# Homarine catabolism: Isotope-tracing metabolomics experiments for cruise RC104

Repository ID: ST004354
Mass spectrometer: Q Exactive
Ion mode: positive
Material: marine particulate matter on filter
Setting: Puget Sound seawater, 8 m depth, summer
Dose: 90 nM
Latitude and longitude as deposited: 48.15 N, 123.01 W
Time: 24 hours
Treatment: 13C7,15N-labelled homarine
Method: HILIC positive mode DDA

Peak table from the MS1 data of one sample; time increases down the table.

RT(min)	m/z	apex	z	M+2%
12.72	139.0552	1.3e4	-	-
12.72	163.0753	6.8e3	-	-
12.74	178.0086	3.5e4	-	-
12.74	112.0508	3.2e4	-	-
12.74	254.0447	3.2e4	-	-
12.74	88.0398	3.0e4	-	-
12.74	265.0797	2.4e4	-	-
12.74	213.0183	2.0e4	-	-
12.74	184.0373	1.0e4	-	-
12.74	303.0392	9.7e3	-	-
12.74	310.0022	7.6e3	-	-
12.74	236.1127	7.5e3	-	-
12.74	116.0345	6.9e3	-	-
12.74	337.0147	6.8e3	-	-
12.77	135.0419	2.4e4	-	-
12.77	138.0582	1.8e4	-	-
12.77	321.0491	1.1e4	-	-
12.77	136.0514	8.8e3	-	-
12.77	287.0616	7.1e3	-	-
12.79	201.0345	2.6e4	-	-
12.79	219.0226	2.3e4	-	-
12.79	862.3032	1.2e4	-	-
12.79	199.9906	9.3e3	-	-
12.82	140.0107	6.2e4	-	-
12.82	204.0867	2.2e4	-	-
12.82	293.0208	1.7e4	-	-
12.82	74.0243	1.3e4	-	-
12.82	217.9886	1.1e4	-	-
12.82	233.9661	1.1e4	-	-
12.82	139.9879	9.7e3	-	-
12.82	389.1846	9.2e3	-	-
12.82	274.9926	8.8e3	-	-
12.82	686.2606	8.2e3	-	-
12.82	147.0078	7.5e3	-	-
12.82	221.0230	7.4e3	-	-
12.82	285.2001	7.4e3	-	-
12.82	302.0052	7.2e3	-	-
12.84	216.9848	2.6e4	-	-
12.84	308.0640	1.8e4	-	-
12.84	257.9987	1.3e4	-	-
12.84	292.9906	1.0e4	-	-
12.84	112.0872	6.8e3	-	-
12.87	705.1756	1.0e4	-	-
12.89	847.3118	1.8e4	1	-
12.89	205.0819	1.1e4	-	-
12.91	190.0475	2.0e4	-	-
12.91	135.0482	1.6e4	-	-
12.91	277.0433	1.4e4	-	-
12.91	294.0244	9.6e3	-	-
12.94	455.1160	4.7e4	1	-
12.94	235.0001	2.8e4	-	-
12.94	276.1189	2.2e4	-	-
12.94	455.1069	2.2e4	-	-
12.94	239.0339	8.8e3	-	-
12.94	247.1288	8.4e3	-	-
12.94	204.1343	7.3e3	-	-
12.96	846.3084	4.9e4	-	-
12.96	325.0430	2.6e4	-	-
12.96	251.9943	2.5e4	-	-
12.96	260.0529	2.3e4	-	-
12.96	255.1074	1.4e4	-	-
12.96	97.0289	1.2e4	-	-
12.99	417.1601	2.0e4	-	-
12.99	302.0633	1.3e4	-	-
12.99	182.0577	1.2e4	-	-
12.99	123.0554	9.4e3	-	-
12.99	153.0506	6.7e3	-	-
13.01	195.0029	6.6e4	-	-
13.01	277.1029	1.4e4	-	-
13.01	851.2639	1.2e4	-	-
13.01	219.9893	9.6e3	-	-
13.01	236.0168	9.4e3	-	-
13.01	608.0885	9.0e3	-	-
13.01	104.0373	6.7e3	-	-
13.04	168.0291	8.7e3	-	-
13.04	226.1801	7.1e3	-	-
13.06	273.9762	2.2e4	-	-
13.06	272.9422	9.5e3	-	-
13.06	102.5359	8.9e3	-	-
13.06	238.9667	7.3e3	-	-
13.06	218.0787	7.1e3	-	-
13.09	135.0474	5.9e4	-	-
13.09	401.0607	2.2e4	-	-
13.09	124.0064	2.1e4	-	-
13.09	290.0116	1.2e4	-	-
13.09	143.0815	1.1e4	-	-
13.09	267.0287	8.6e3	-	-
13.09	256.9647	8.3e3	-	-
13.09	284.0527	7.6e3	-	-
13.09	250.0508	7.4e3	-	-
13.09	296.0293	7.1e3	-	-
13.11	76.0763	2.2e4	-	-
13.11	270.9671	7.9e3	-	-
13.11	315.0862	7.9e3	-	-
13.13	190.9926	7.6e3	-	-
13.16	277.1393	7.0e4	1	-
13.16	235.0924	1.4e4	-	-
13.16	299.1212	9.7e3	-	-
13.16	84.0813	9.0e3	-	-
13.16	171.0088	6.9e3	-	-
13.18	214.1072	2.5e4	-	-
13.18	213.9755	1.2e4	-	-
13.18	338.0901	1.2e4	-	-
13.18	262.1032	1.1e4	-	-
13.18	248.9852	7.1e3	-	-
13.21	187.0383	1.1e4	-	-
13.21	247.9842	8.1e3	-	-
13.21	215.1456	7.8e3	-	-
13.21	90.5263	6.8e3	-	-
13.23	191.9937	9.4e3	-	-
13.23	445.0717	7.8e3	-	-
13.23	221.0767	7.0e3	-	-
13.25	232.0928	6.5e4	-	-
13.25	262.1508	3.4e4	-	-
13.25	440.1163	1.7e4	-	-
13.25	166.0499	6.8e3	-	-
13.28	275.1712	5.4e4	-	-
13.28	154.0049	6.9e3	-	-
13.28	99.0921	6.7e3	-	-
13.30	234.1448	1.9e4	-	-
13.30	115.9643	7.9e3	-	-
13.33	347.1672	1.2e4	-	-
13.35	348.0702	1.2e4	-	-
13.35	152.0567	9.4e3	-	-
13.35	319.1611	8.3e3	-	-
13.35	182.0325	7.4e3	-	-
13.35	290.1457	7.1e3	-	-
13.38	308.1160	1.9e4	-	-
13.38	289.1617	1.8e4	-	-
13.38	204.1343	1.5e4	-	-
13.38	185.9903	1.1e4	-	-
13.38	260.9922	1.0e4	-	-
13.38	225.0294	8.0e3	-	-
13.40	335.0735	5.9e4	1	-
13.40	378.9049	7.2e3	-	-
13.40	233.0961	7.1e3	-	-
13.43	205.0819	7.3e3	-	-
13.45	232.1404	5.9e4	1	-
13.48	164.0083	2.3e4	-	-
13.48	357.0555	1.3e4	-	-
13.48	170.0270	8.0e3	-	-
13.48	246.0488	7.0e3	-	-
13.50	181.0477	2.1e4	-	-
13.50	262.0263	1.2e4	-	-
13.50	305.1453	9.1e3	-	-
13.50	523.2061	9.0e3	-	-
13.50	92.0711	7.0e3	-	-
13.50	89.0796	6.9e3	-	-
13.52	142.0542	1.4e4	-	-
13.52	178.9927	1.2e4	-	-
13.52	220.9998	1.1e4	-	-
13.52	283.1375	9.4e3	-	-
13.55	142.0264	7.0e4	1	-
13.55	109.0287	1.3e4	-	-
13.55	137.9804	7.7e3	-	-
13.55	88.0875	7.2e3	-	-
13.57	255.0288	1.0e4	-	-
13.57	223.0747	1.0e4	-	-
13.59	527.1582	1.3e4	-	-
13.62	324.0589	2.0e4	-	-
13.62	235.9841	7.5e3	-	-
13.65	522.2030	3.4e4	-	-
13.65	112.0508	3.3e4	-	-
13.65	126.0316	2.0e4	-	-
13.65	284.9879	1.6e4	-	-
13.67	304.1614	3.1e4	1	-
13.67	187.1441	1.6e4	-	-
13.69	276.1553	2.0e4	-	-
13.69	384.4027	8.7e3	-	-
13.69	247.9066	6.7e3	-	-
13.74	138.9873	6.9e3	-	-
13.76	124.0040	1.5e4	-	-
13.79	140.0149	2.0e4	-	-
13.79	196.9752	1.2e4	-	-
13.79	184.0030	7.4e3	-	-
13.81	166.0462	7.6e4	1	-
13.81	187.9448	7.3e3	-	-
13.81	90.5264	7.2e3	-	-
13.84	320.9108	7.8e3	-	-
13.87	143.0108	5.4e4	-	-
13.87	199.0060	2.1e4	-	-
13.87	262.1397	1.2e4	-	-
13.87	125.0446	8.9e3	-	-
13.87	223.0502	8.7e3	-	-
13.87	106.9719	8.1e3	-	-
13.87	219.0052	8.1e3	-	-
13.87	358.2010	7.4e3	-	-
13.89	239.9641	2.5e4	-	-
13.89	218.8954	2.1e4	-	-
13.91	198.0091	1.7e4	-	-
13.91	375.1160	1.4e4	-	-
13.91	403.8501	1.0e4	-	-
13.91	122.9700	9.9e3	-	-
13.91	308.9296	7.4e3	-	-
13.93	181.0308	2.9e4	-	-
13.93	77.0393	8.9e3	-	-
13.93	99.9878	8.9e3	-	-
13.93	199.0414	8.5e3	-	-
13.93	378.9048	7.3e3	-	-
13.93	154.0050	7.1e3	-	-
